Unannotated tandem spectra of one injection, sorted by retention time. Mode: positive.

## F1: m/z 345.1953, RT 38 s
strong (>30%): 281.198 151.086
medium (5-30%): 282.198 276.075 345.197 128.002 100.076 84.046 152.095

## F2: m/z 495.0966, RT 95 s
strong (>30%): 361.060 245.033 227.022
medium (5-30%): 362.064 209.013 343.049 191.002 246.037 263.043 228.026
weak (<5%): 344.051 363.064

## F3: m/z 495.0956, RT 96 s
strong (>30%): 361.060 245.033 227.023
medium (5-30%): 362.062 209.013 343.050 263.044 191.002 246.037

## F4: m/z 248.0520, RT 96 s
strong (>30%): 107.049 245.031
medium (5-30%): 227.024 172.029 209.011 108.053 190.998 167.005 181.015 185.013 183.032

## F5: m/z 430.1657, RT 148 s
strong (>30%): 164.070 287.138 182.081
medium (5-30%): 245.128 305.149 165.072 136.076 288.142 124.077
weak (<5%): 306.154 183.084 150.054 137.080 246.131

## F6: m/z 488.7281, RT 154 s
strong (>30%): 120.081 255.147
medium (5-30%): 343.209 121.084 458.234 175.119 177.102 272.172 288.085 276.134 344.211 191.120 129.064 205.096 86.099 359.117
weak (<5%): 110.072 140.082

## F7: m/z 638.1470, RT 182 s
strong (>30%): 483.054
medium (5-30%): 484.054 138.090 485.048 501.064 124.076 465.040 602.025 201.123 145.100 466.048 327.128
weak (<5%): 136.076 486.055

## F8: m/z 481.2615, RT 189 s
strong (>30%): 481.262
medium (5-30%): 185.164 86.097 136.076 147.108 199.181 120.081 300.153 297.155 159.074 228.133
weak (<5%): 201.124 110.069 129.102 187.068 227.170 159.096 244.092

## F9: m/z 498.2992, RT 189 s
strong (>30%): 495.240 496.245
medium (5-30%): 437.235 347.125 120.079 186.124 86.098 136.076 129.102 438.236 130.084 215.141 329.112 201.121
weak (<5%): 171.112 206.117 199.114 169.097

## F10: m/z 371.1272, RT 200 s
strong (>30%): 166.086 148.075
medium (5-30%): 228.031 167.090 106.065
weak (<5%): 149.079 273.157

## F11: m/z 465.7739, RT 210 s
strong (>30%): 377.138 359.129
medium (5-30%): 341.117 254.069 378.141 360.132 236.059 272.081 136.075 120.080
weak (<5%): 315.137 104.053 218.047 237.062 361.137 379.140 110.069

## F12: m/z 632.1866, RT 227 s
strong (>30%): 536.236
medium (5-30%): 537.237 534.219 554.245 538.235 535.225
weak (<5%): 518.226 552.231

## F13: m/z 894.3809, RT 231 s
strong (>30%): 462.267 480.277
medium (5-30%): 463.271 498.289 337.253 481.281 464.269 499.291 338.256
weak (<5%): 482.281 516.300

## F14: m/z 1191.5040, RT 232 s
strong (>30%): 462.268 480.278 498.288
medium (5-30%): 463.270 481.281 499.291 516.299 1031.587 1013.577 337.252 1111.543 464.269 1014.582 1032.590 482.279
weak (<5%): 1112.548 500.290 517.303

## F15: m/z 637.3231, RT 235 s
strong (>30%): 536.236 319.164 166.086 194.080 301.156 554.249 537.238 273.159 148.076
medium (5-30%): 542.254 555.250 538.239 302.160 227.175 320.168 291.171 518.226 522.248

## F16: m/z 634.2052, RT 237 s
strong (>30%): 554.246 536.237
medium (5-30%): 555.247 212.102 518.778 537.233 183.112 519.284 556.244 518.224 520.265 211.105 538.232 228.133 466.230 359.172 522.233 484.253

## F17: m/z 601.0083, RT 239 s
strong (>30%): 331.198 237.134 350.220 234.145 120.081
medium (5-30%): 173.129 497.288 220.109 332.202 464.270 166.060 337.253 201.123 282.181 444.285 86.097 209.137 147.114

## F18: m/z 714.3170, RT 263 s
strong (>30%): 714.316
medium (5-30%): 467.171 466.161 299.071 273.162 590.243 696.311 591.250 291.170 511.297 592.257 509.271 275.174 573.236 448.161 698.338 360.197 293.189

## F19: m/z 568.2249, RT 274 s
strong (>30%): 527.199 447.243 429.232 411.221 545.210
medium (5-30%): 528.202 509.187 465.251 546.211 393.209 448.245 491.179 430.234 355.264 529.198 412.221 466.256 510.195

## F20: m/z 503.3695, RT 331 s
strong (>30%): 503.372
medium (5-30%): 148.004 501.346 161.129 149.096 175.147 500.348 501.305
weak (<5%): 197.134

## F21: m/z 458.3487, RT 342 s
strong (>30%): 458.348 315.255
medium (5-30%): 85.029 353.272 144.104 233.228 149.091 165.090 316.256 159.119 251.233 135.115 381.268 109.102 121.103 153.127
weak (<5%): 189.125

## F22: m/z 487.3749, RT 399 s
strong (>30%): 487.376 313.274
medium (5-30%): 485.361 419.179 314.279 437.190 98.985 438.190
weak (<5%): 484.346 155.008 445.226 239.242 334.313 401.165 463.243 123.114

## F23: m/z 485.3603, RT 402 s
strong (>30%): 485.361
medium (5-30%): 419.179 437.190
weak (<5%): 383.151 420.183 438.191 421.204

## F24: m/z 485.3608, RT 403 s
strong (>30%): 485.361
medium (5-30%): 419.179
weak (<5%): 437.192 401.167 420.178 467.350 383.159 149.095

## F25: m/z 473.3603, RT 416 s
strong (>30%): 473.359
medium (5-30%): 152.030 139.022 201.005 451.279
weak (<5%): 449.235 191.110 471.278

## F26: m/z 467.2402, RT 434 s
strong (>30%): 294.315
medium (5-30%): 295.318 312.327 467.242 149.096 339.222 392.293 357.233 448.312 296.324 155.012 313.329

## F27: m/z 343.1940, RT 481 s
strong (>30%): 343.194
medium (5-30%): 229.075 263.097
weak (<5%): 183.032 141.023

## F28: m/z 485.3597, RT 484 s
strong (>30%): 485.360 321.276
medium (5-30%): 322.278
weak (<5%): 483.344 186.064

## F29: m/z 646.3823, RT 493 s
strong (>30%): 325.215 217.123 261.148
medium (5-30%): 326.216 161.059 218.124 262.153 177.093
weak (<5%): 367.225 175.112 269.148

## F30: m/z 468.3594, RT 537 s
strong (>30%): 468.357
medium (5-30%): 186.065 305.281
weak (<5%): 466.539 306.287 204.077

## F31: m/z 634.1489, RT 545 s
strong (>30%): 634.151
medium (5-30%): 358.063 335.155 224.063

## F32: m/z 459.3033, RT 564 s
strong (>30%): 347.176 291.116 235.052
medium (5-30%): 292.116 348.180 236.055 403.239
weak (<5%): 147.115 159.022

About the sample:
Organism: Mus musculus
Mass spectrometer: impact
This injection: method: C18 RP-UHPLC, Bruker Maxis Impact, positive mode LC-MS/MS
